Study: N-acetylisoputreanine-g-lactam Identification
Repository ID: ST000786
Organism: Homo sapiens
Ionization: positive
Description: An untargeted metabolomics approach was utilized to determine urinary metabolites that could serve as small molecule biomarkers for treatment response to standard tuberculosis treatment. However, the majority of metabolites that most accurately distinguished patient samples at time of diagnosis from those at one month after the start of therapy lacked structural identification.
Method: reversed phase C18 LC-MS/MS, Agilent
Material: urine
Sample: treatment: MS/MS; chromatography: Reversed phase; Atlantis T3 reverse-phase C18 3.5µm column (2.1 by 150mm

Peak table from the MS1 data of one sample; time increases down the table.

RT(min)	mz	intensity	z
1.77	116.892	3.3e4	-
1.77	312.796	1.3e4	-
1.80	80.949	5.1e4	-
1.80	254.825	3.7e4	-
1.80	248.874	2.0e4	-
1.80	170.856	1.8e4	-
1.80	82.946	1.6e4	-
1.80	172.854	1.6e4	-
1.80	246.786	1.2e4	-
1.80	224.870	1.1e4	-
1.80	190.167	1.1e4	-
1.80	270.809	1.0e4	-
1.80	304.747	1.0e4	-
1.80	250.871	9.6e3	-
1.83	133.135	6.0e4	-
1.83	105.111	5.3e4	-
1.83	104.196	4.4e4	-
1.83	160.039	1.5e4	-
1.86	122.082	5.1e4	-
1.86	185.035	3.3e4	-
1.86	194.035	3.1e4	-
1.86	192.076	2.6e4	-
1.86	207.017	2.5e4	-
1.86	208.050	2.4e4	-
1.86	178.061	2.3e4	-
1.86	216.018	2.0e4	-
1.86	230.032	1.4e4	-
1.90	219.031	6.6e4	-
1.90	98.996	5.7e4	-
1.90	249.040	5.5e4	-
1.90	98.059	4.4e4	-
1.90	169.060	2.4e4	-
1.90	90.056	1.4e4	-
1.93	203.055	6.0e4	-
1.93	221.044	4.6e4	-
1.93	147.079	3.7e4	-
1.93	205.070	3.7e4	-
1.93	233.065	2.7e4	-
1.93	143.055	2.6e4	-
1.96	140.062	1.0e4	-
1.99	193.157	5.7e4	-
1.99	106.087	4.1e4	-
1.99	381.085	1.3e4	-
2.02	364.285	3.2e4	-
2.05	189.137	5.3e4	-
2.05	231.147	1.3e4	-
2.05	116.237	1.2e4	-
2.05	291.136	1.0e4	-
2.09	273.158	1.8e4	-
2.09	271.984	9.8e3	-
2.12	242.128	4.5e4	-
2.12	228.309	1.2e4	-
2.15	185.142	4.6e4	-
2.15	176.071	1.5e4	-
2.18	72.081	5.4e4	-
2.18	399.153	4.7e4	1
2.18	115.353	2.6e4	-
2.18	456.188	1.2e4	-
2.18	445.160	1.0e4	-
2.21	146.115	4.0e4	-
2.21	423.177	2.7e4	-
2.21	348.075	2.6e4	-
2.21	332.099	2.2e4	-
2.21	159.054	1.7e4	-
2.21	259.143	1.4e4	-
2.24	175.074	5.4e4	-
2.24	112.052	4.4e4	-
2.24	302.139	3.9e4	-
2.24	95.025	1.3e4	-
2.27	251.117	5.1e4	-
2.27	191.105	4.3e4	-
2.27	113.071	3.4e4	-
2.27	203.410	2.2e4	-
2.27	179.131	1.9e4	2
2.27	203.449	1.8e4	-
2.27	158.127	1.7e4	-
2.27	188.119	1.0e4	-
2.31	275.107	7.0e4	-
2.31	204.090	5.7e4	-
2.31	213.125	4.9e4	-
2.31	94.066	4.7e4	-
2.31	176.014	4.5e4	-
2.31	160.039	4.4e4	-
2.31	138.412	4.3e4	-
2.31	110.062	2.7e4	-
2.31	260.058	1.9e4	-
2.31	186.080	1.9e4	-
2.31	203.053	1.6e4	-
2.31	92.050	1.5e4	-
2.31	163.111	1.5e4	-
2.31	365.107	9.6e3	-
2.34	264.123	5.5e4	-
2.34	204.089	5.3e4	-
2.34	417.203	3.4e4	-
2.34	161.094	3.0e4	-
2.34	173.045	2.0e4	-
2.34	101.111	1.6e4	-
2.34	168.077	1.3e4	-
2.37	126.067	4.3e4	-
2.37	143.083	3.1e4	-
2.37	428.182	1.6e4	-
2.37	212.104	1.4e4	-
2.37	260.124	1.1e4	-
2.37	123.060	1.1e4	-
2.40	95.061	6.0e4	-
2.40	167.093	2.9e4	-
2.40	348.289	2.0e4	-
2.40	103.051	1.9e4	-
2.40	283.096	1.8e4	-
2.40	257.081	1.3e4	-
2.40	149.083	1.2e4	-
2.40	377.121	1.1e4	-
2.43	277.094	3.7e4	-
2.43	93.056	1.5e4	-
2.43	166.086	1.3e4	-
2.46	255.109	6.0e4	1
2.46	144.322	4.9e4	-
2.46	144.355	4.2e4	-
2.46	147.069	3.3e4	-
2.50	310.118	6.7e4	1
2.50	199.066	3.8e4	-
2.50	538.230	1.7e4	-
2.50	789.300	1.4e4	1
2.50	231.122	1.3e4	-
2.53	384.154	2.4e4	1
2.53	222.098	2.1e4	-
2.53	789.296	1.4e4	1
2.56	159.065	5.9e4	-
2.56	197.115	2.8e4	-
2.56	83.048	1.7e4	-
2.56	284.043	1.6e4	-
2.56	286.115	1.0e4	-
2.59	263.091	5.8e4	-
2.59	239.127	4.1e4	-
2.59	134.117	2.4e4	1
2.59	195.135	1.6e4	-
2.59	84.082	9.7e3	-
2.62	330.142	6.9e4	-
2.62	104.108	4.9e4	1
2.62	175.110	4.8e4	-
2.62	295.106	3.8e4	-
2.62	520.221	3.7e4	-
2.62	314.090	3.6e4	-
2.62	233.127	3.6e4	1
2.62	330.063	3.3e4	-
2.62	348.181	2.2e4	-
2.62	374.135	2.0e4	-
2.62	529.142	1.5e4	-
2.62	335.099	1.4e4	-
2.62	187.182	1.3e4	-
2.62	309.130	1.3e4	-
2.62	242.081	1.3e4	-
2.62	351.076	1.2e4	-
2.62	331.140	1.1e4	-
2.65	123.013	7.4e4	-
2.65	100.076	2.8e4	-
2.65	105.002	2.8e4	-
2.65	165.121	2.2e4	-
2.65	331.060	1.2e4	-
2.65	218.127	1.2e4	-
2.69	164.093	5.1e4	-
2.69	65.006	3.5e4	-
2.69	182.104	2.9e4	-
2.69	130.112	2.9e4	-
2.69	89.025	2.8e4	-
2.69	107.017	2.5e4	-
2.69	110.066	2.3e4	-
2.69	187.064	1.7e4	-
2.69	219.100	1.6e4	-
2.69	135.014	1.0e4	-
2.72	329.052	1.2e4	-
2.75	365.110	5.0e4	-
2.75	163.063	4.9e4	-
2.75	381.085	3.8e4	-
2.75	343.129	3.5e4	-
2.75	145.053	2.7e4	-
2.75	127.042	2.6e4	-
2.75	335.138	2.5e4	1
2.75	289.097	2.1e4	-
2.75	259.086	1.2e4	-
2.75	90.056	1.1e4	-
2.75	207.104	1.0e4	-
2.75	307.107	1.0e4	-
2.78	206.105	6.5e4	-
2.78	146.095	6.5e4	-
2.78	571.241	2.5e4	1
2.78	546.209	1.1e4	-
2.81	262.108	4.7e4	-
2.81	460.208	3.5e4	-
2.81	127.087	2.7e4	-
2.81	180.087	2.6e4	-
2.81	261.111	1.9e4	-
2.81	260.093	1.8e4	-
2.81	243.102	1.4e4	-
2.81	521.217	1.3e4	-
2.81	604.227	9.9e3	-
2.84	634.227	2.6e4	-
2.84	161.130	1.8e4	-
2.84	85.029	1.3e4	-
2.84	143.036	1.3e4	-
2.84	142.121	9.9e3	-
2.88	454.161	5.1e4	1
2.88	132.068	2.4e4	-
2.88	862.339	1.9e4	1
2.88	751.306	1.9e4	1
2.88	656.209	1.8e4	1
2.88	229.302	1.7e4	-
2.88	672.184	1.4e4	1
2.88	242.153	1.3e4	-
2.91	269.030	4.3e4	-
2.91	212.105	2.7e4	-
2.91	130.052	1.6e4	-
2.91	233.117	1.4e4	-
2.91	102.056	1.3e4	-
2.94	249.112	6.3e4	-
2.94	124.245	4.9e4	-
2.94	124.275	4.4e4	-
2.94	109.033	3.7e4	-
2.94	96.046	3.5e4	-
2.94	197.056	1.8e4	-
2.94	875.238	1.5e4	-
2.94	133.064	1.1e4	-
2.97	215.019	4.1e4	-
2.97	157.017	3.9e4	-
2.97	320.113	3.0e4	1
2.97	111.034	2.2e4	-
2.97	101.026	1.5e4	-
2.97	230.993	1.4e4	-
2.97	253.071	1.3e4	-
3.00	258.148	3.4e4	-
3.00	102.092	3.1e4	-
3.00	496.293	1.7e4	1
3.00	116.071	1.4e4	-
3.00	160.066	1.0e4	-
3.03	146.047	5.7e4	-
3.03	128.037	3.0e4	-
3.03	315.084	2.3e4	-
3.03	181.057	2.3e4	-
3.03	147.113	2.2e4	-
3.06	505.210	1.7e4	1
3.06	106.051	1.1e4	-
3.10	589.156	3.1e4	1
3.10	398.134	1.7e4	1
3.10	380.125	1.3e4	1
3.13	236.152	3.1e4	-
3.13	106.087	2.7e4	-
3.13	100.076	1.9e4	-
3.13	228.103	1.4e4	-
3.16	194.051	4.1e4	-
3.16	198.066	1.8e4	-
3.16	177.040	1.7e4	-
3.19	127.052	6.2e4	-
3.19	353.136	2.7e4	1
3.19	341.106	2.2e4	-
3.19	183.071	1.7e4	-
3.22	95.017	5.3e4	-
3.22	259.231	2.0e4	-
3.22	274.139	1.7e4	-
3.22	249.118	1.0e4	-
3.25	675.254	4.0e4	1
3.25	79.022	3.4e4	-
3.29	231.100	4.4e4	-
3.29	123.057	3.5e4	-
3.29	267.112	3.1e4	1
3.29	159.114	2.6e4	-
3.29	157.098	1.3e4	-
3.29	74.097	1.2e4	-
3.32	244.075	4.3e4	-
3.32	133.034	2.7e4	-
3.32	124.084	2.7e4	-
3.32	146.040	2.2e4	-
3.32	195.038	1.1e4	-
3.35	102.056	4.3e4	-
3.35	300.124	1.4e4	1
3.35	95.059	1.3e4	-
3.38	75.050	1.2e4	-
3.41	121.073	4.2e4	1
3.41	246.147	3.3e4	-
3.41	292.095	2.5e4	-
3.41	190.109	1.1e4	-
3.44	167.094	3.4e4	-
3.44	684.264	1.7e4	1
3.48	98.097	6.1e4	-
3.48	168.035	5.2e4	-
3.48	76.040	1.6e4	-
3.51	204.426	5.3e4	-
3.51	256.096	3.5e4	1
3.51	126.024	2.1e4	-
3.51	275.074	1.8e4	-
3.55	204.384	6.2e4	-
3.55	130.085	4.7e4	-
3.55	204.524	2.9e4	-
3.55	85.029	2.5e4	-
3.55	145.051	2.2e4	-
3.55	166.086	1.9e4	-
3.59	313.111	4.5e4	1
3.59	155.046	2.4e4	-
3.59	72.045	1.4e4	-
3.59	116.059	1.4e4	-
3.59	327.039	1.2e4	-
3.59	220.120	1.1e4	1
3.59	187.105	1.0e4	-
3.63	163.045	3.6e4	-
3.63	192.044	2.3e4	-
3.63	361.102	2.1e4	-
3.63	203.038	1.9e4	-
3.63	318.137	1.5e4	-
3.66	123.057	1.9e4	-
3.66	87.046	1.1e4	-
3.66	357.055	1.0e4	-
3.69	86.061	3.8e4	-
3.69	258.111	1.2e4	-
3.72	157.026	5.4e4	-
3.72	202.121	1.6e4	-
3.72	84.082	1.1e4	-
3.72	176.110	1.1e4	-
3.72	217.061	9.9e3	-
3.75	126.092	3.1e4	1
3.75	292.106	1.6e4	-
3.75	697.236	1.5e4	1
3.75	198.047	1.3e4	-
3.75	384.155	1.2e4	1
3.75	863.371	9.9e3	1
3.79	454.160	1.2e4	1
3.82	124.041	7.4e4	-
3.82	129.032	1.8e4	-
3.85	186.090	4.3e4	1
3.85	136.063	2.9e4	-
3.85	239.141	2.5e4	1
3.85	212.007	1.7e4	-
3.85	139.016	1.2e4	-
3.85	167.041	1.2e4	-
3.88	246.112	7.4e4	1
3.88	153.060	3.7e4	-
3.88	194.050	2.5e4	-
3.88	335.115	2.5e4	-
3.88	167.040	1.4e4	-
3.88	228.100	1.1e4	-
3.88	75.055	1.0e4	-
3.91	121.067	5.6e4	-
3.91	846.310	2.1e4	1
3.91	111.033	1.6e4	-
3.91	245.152	1.6e4	-
3.91	684.258	9.9e3	1
3.91	137.063	9.7e3	-
3.94	180.322	4.3e4	-
3.94	180.361	3.8e4	-
3.94	180.454	1.9e4	-
3.94	120.057	1.6e4	-
3.94	128.111	1.5e4	-
3.94	202.064	1.3e4	-
3.94	380.127	1.2e4	-
3.98	286.143	5.7e4	1
3.98	160.066	2.7e4	1
3.98	243.147	1.6e4	-
4.01	115.059	3.2e4	-
4.01	244.098	2.0e4	-
4.01	112.052	1.8e4	-
4.01	151.092	1.4e4	-
4.04	203.316	4.7e4	-
4.04	257.117	1.7e4	1
4.07	100.076	6.5e4	-
4.07	203.438	2.1e4	-
4.07	257.115	1.8e4	1
4.07	185.130	1.5e4	-
4.07	126.092	1.1e4	-
4.10	243.065	1.5e4	-
4.13	172.064	7.0e4	1
4.13	130.052	6.4e4	-
4.13	152.059	5.2e4	-
4.13	148.062	3.3e4	-
4.13	314.102	3.1e4	1
4.13	171.079	1.3e4	-
4.13	227.049	1.0e4	-
4.17	465.178	1.1e4	1
4.20	277.097	3.6e4	-
4.20	135.065	2.0e4	1
4.20	202.121	1.6e4	-
4.20	71.050	1.4e4	-
4.20	215.141	1.3e4	-
4.20	117.059	1.1e4	-
4.23	169.038	3.1e4	-
4.23	587.127	1.1e4	-
4.26	158.047	6.7e4	-
4.26	134.047	6.2e4	-
4.26	344.103	3.7e4	-
4.26	214.029	1.7e4	-
4.26	155.083	1.6e4	-
4.26	88.040	1.5e4	-
4.26	198.041	1.4e4	-
4.26	133.062	1.3e4	-
4.26	256.085	1.0e4	-
4.26	345.092	1.0e4	-
4.29	102.056	6.6e4	-
4.29	346.117	3.7e4	1
4.29	112.041	2.7e4	-
4.29	84.045	2.5e4	-
4.32	113.037	4.3e4	-
4.32	194.099	1.5e4	-
4.35	150.057	4.7e4	-
